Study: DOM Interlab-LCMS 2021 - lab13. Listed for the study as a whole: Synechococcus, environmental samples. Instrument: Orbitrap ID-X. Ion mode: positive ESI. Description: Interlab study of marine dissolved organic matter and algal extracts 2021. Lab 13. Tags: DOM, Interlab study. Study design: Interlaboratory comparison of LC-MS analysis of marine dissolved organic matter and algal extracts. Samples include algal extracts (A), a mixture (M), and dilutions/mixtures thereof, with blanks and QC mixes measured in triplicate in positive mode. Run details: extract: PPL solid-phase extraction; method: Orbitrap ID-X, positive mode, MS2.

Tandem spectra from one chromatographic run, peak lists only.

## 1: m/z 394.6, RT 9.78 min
69.1 5
219.3 19
243.4 12
257.4 11
259.4 20
261.4 30
285.4 25
287.4 45
299.5 13
303.4 11
303.5 32
327.5 14
345.5 100
346.5 18
359.5 20
377.5 12
377.6 28

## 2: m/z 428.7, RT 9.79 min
83.1 20
95.1 16
102.2 15
109.2 17
123.2 13
157.2 22
165.3 100
197.3 84
214.4 22
215.3 12
221.3 13
254.4 14
285.5 13
317.5 15
379.6 14
392.6 18
410.7 8
428.8 11

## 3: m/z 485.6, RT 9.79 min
81.2 7
85.2 8
95.2 16
109.2 7
113.2 8
173.5 6
291.5 10
293.5 13
339.6 10
359.5 7
391.6 7
419.6 7
437.6 7
437.6 16
450.7 5
451.6 8
468.7 4
468.7 4
469.7 9
485.6 100
485.7 16

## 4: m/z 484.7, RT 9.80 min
81.2 47
85.2 48
95.2 85
113.2 39
121.2 45
277.5 44
291.5 75
293.5 82
339.6 74
375.5 51
403.6 40
417.6 47
417.6 80
435.6 87
435.6 73
449.6 48
449.7 100
449.7 23
467.7 58
467.7 64

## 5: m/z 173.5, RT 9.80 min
57.1 7
58.1 5
60.1 15
61.1 4
66.0 1
69.9 1
74.2 2
75.2 1
86.2 1
116.2 10
117.2 16
130.3 4
131.3 17
173.3 2
173.3 2
173.3 100
173.5 1

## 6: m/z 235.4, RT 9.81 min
57.1 40
95.2 18
105.2 22
110.1 16
119.2 21
123.2 6
125.1 8
133.2 22
146.8 6
147.2 16
147.3 15
151.2 22
161.3 23
175.2 16
175.3 58
179.2 72
182.8 5
194.3 15
203.3 33
235.4 100
235.4 16

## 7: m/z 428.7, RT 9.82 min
83.1 23
95.1 15
95.2 12
102.2 16
109.2 18
139.2 12
157.2 19
165.3 100
197.3 82
214.4 22
215.3 17
221.3 12
254.4 14
317.5 16
379.6 14
392.6 21
410.7 8
428.7 4
428.8 13

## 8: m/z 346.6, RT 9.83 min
70.1 19
115.2 29
121.2 14
153.2 16
159.3 17
165.3 14
173.5 14
183.3 15
201.3 100
219.4 73
229.3 39
233.4 25
247.4 77
265.4 29
279.4 53
297.5 20
329.5 16
346.7 40

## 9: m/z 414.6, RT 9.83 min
217.3 24
245.4 28
259.4 39
277.4 26
287.4 53
305.4 46
315.4 27
319.5 51
333.5 33
337.5 35
347.5 72
351.5 23
365.5 24
365.5 100
379.6 48
397.6 48
414.7 55

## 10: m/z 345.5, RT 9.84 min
115.2 4
173.5 6
201.3 12
219.4 9
229.3 8
233.4 4
237.3 5
240.5 37
241.5 51
242.5 100
247.4 13
265.4 6
279.4 8
285.4 7
297.4 6
345.5 11
345.5 7

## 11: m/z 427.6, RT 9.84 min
83.1 28
95.2 25
123.2 25
165.3 100
197.3 91
214.4 29
333.5 26
361.5 38
379.5 28
379.6 52
392.6 27
393.6 38
411.6 26
411.6 36
427.6 30
427.6 29

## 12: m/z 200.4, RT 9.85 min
55.1 8
56.0 30
57.1 27
71.2 10
81.2 18
83.2 8
91.0 8
95.2 8
97.1 12
115.1 38
118.1 8
123.2 10
123.2 20
136.1 15
138.1 9
154.1 7
159.1 13
159.3 19
171.3 9
187.3 8
200.3 86
200.4 100

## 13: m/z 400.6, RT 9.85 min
214.4 64
233.3 38
247.4 43
275.4 74
293.4 45
303.5 50
307.5 61
317.5 98
321.5 46
325.5 39
335.5 57
335.5 58
343.5 40
353.5 100
361.5 37
385.6 38

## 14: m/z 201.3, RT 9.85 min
55.1 22
58.0 3
59.1 12
67.1 19
71.1 14
81.2 76
83.2 35
93.2 20
95.2 16
103.1 3
106.0 3
123.2 12
123.2 100
132.1 6
133.2 33
151.2 9
169.3 20
173.5 13
187.3 42
201.3 12

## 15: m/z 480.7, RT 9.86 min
69.1 100
87.1 16
155.2 39
173.3 15
259.4 17
367.6 12
389.5 13
399.6 14
403.6 18
413.6 15
413.6 20
417.6 13
427.6 16
431.6 29
431.6 23
445.6 24
445.7 36
449.6 16
463.7 25
463.7 29
480.7 11
480.7 10

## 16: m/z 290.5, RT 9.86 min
67.1 6
85.1 8
88.2 6
106.2 11
107.2 7
111.2 18
121.2 9
125.2 16
135.3 13
145.2 10
163.3 59
191.3 12
195.3 31
209.3 29
241.4 41
290.6 100

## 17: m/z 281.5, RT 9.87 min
119.2 20
127.2 9
133.2 22
157.3 25
161.3 20
171.3 37
173.5 20
175.3 27
189.3 29
189.3 63
203.3 21
217.3 100
221.4 24
240.5 64
249.4 37
263.4 36
281.5 23

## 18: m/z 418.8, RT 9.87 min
71.2 7
83.1 8
111.2 9
113.2 8
129.2 9
149.2 7
201.3 17
288.6 100
289.6 14
327.5 9
341.5 10
359.5 8
369.5 9
383.6 10
387.6 11
401.6 15
418.6 11
418.8 59

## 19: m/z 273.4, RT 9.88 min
67.1 17
79.1 9
81.2 10
85.1 14
93.2 6
111.2 28
119.2 7
121.2 23
125.2 33
135.3 29
145.2 25
163.3 100
191.3 19
195.3 36
209.3 29
241.4 12

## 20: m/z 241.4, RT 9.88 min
67.1 21
69.1 16
107.2 17
111.2 47
121.2 25
125.2 55
132.1 3
135.3 30
145.2 19
163.3 100
173.5 18
181.3 17
191.3 24
200.4 17
209.3 26
223.4 15
241.5 65

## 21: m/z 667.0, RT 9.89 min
106.2 7
109.9 4
113.2 5
121.2 5
133.2 5
173.5 46
175.2 6
181.3 5
189.3 7
215.3 5
233.9 4
241.4 6
244.5 37
245.5 8
260.5 4
288.6 100
289.6 17
327.5 5
506.0 4
631.9 6
666.9 8
667.1 27

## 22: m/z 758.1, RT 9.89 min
106.2 3
119.2 2
146.8 2
146.9 3
173.5 4
175.8 3
192.2 2
201.7 2
221.4 2
235.5 2
244.3 2
244.5 12
275.5 3
288.6 100
289.6 20
299.4 3
306.6 2
706.0 3
724.1 3
758.1 3
758.1 3
758.2 13

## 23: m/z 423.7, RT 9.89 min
240.5 100
241.5 12
264.5 4
423.7 16

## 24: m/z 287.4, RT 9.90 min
57.1 30
58.3 4
59.6 3
65.6 3
70.1 17
71.2 10
84.8 3
85.2 10
88.2 51
93.5 4
106.2 100
109.2 3
117.7 3
173.5 41
220.0 4
249.1 3
259.2 3
269.5 4
270.5 8

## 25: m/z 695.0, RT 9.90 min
119.2 5
121.2 4
131.2 5
135.2 4
137.2 5
146.8 6
161.3 5
173.5 4
173.5 6
219.3 4
244.5 52
245.5 10
246.8 4
288.6 100
289.6 20
465.7 4
472.9 5
590.6 4
661.0 6
695.0 7
695.0 5
695.1 5

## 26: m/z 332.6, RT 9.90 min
70.1 4
81.2 3
88.2 21
123.2 4
129.2 3
141.2 4
150.3 7
173.5 4
205.3 3
265.4 4
270.5 19
273.4 3
283.4 3
287.4 4
315.5 3
332.6 100

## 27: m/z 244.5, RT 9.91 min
57.1 69
58.1 24
62.1 100
63.1 14
71.2 33
72.2 14
85.2 11
86.2 10
93.2 6
115.1 4
133.2 8
148.1 3
151.3 6
169.3 15
171.9 3
173.5 17
177.1 7
185.3 6
195.2 3
204.3 10
205.2 5
205.3 8

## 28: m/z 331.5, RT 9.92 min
95.2 21
123.2 17
149.2 23
211.3 21
229.4 100
253.4 16
257.4 27
264.4 38
271.4 22
271.4 24
271.4 18
285.4 17
303.5 59
313.5 23
331.5 33
331.5 48

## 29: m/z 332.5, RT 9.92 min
70.1 3
81.2 3
88.2 18
115.2 5
123.2 5
141.2 3
149.2 3
150.3 6
205.3 4
265.4 4
270.5 19
273.4 4
283.4 5
287.4 4
315.5 5
332.6 100

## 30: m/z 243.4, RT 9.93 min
57.1 17
69.1 6
81.2 26
95.2 23
105.2 26
119.2 20
123.2 19
147.3 85
165.3 67
173.5 25
175.3 27
193.3 100
202.2 9
211.3 21
225.4 20
229.4 22
243.3 21
243.4 25
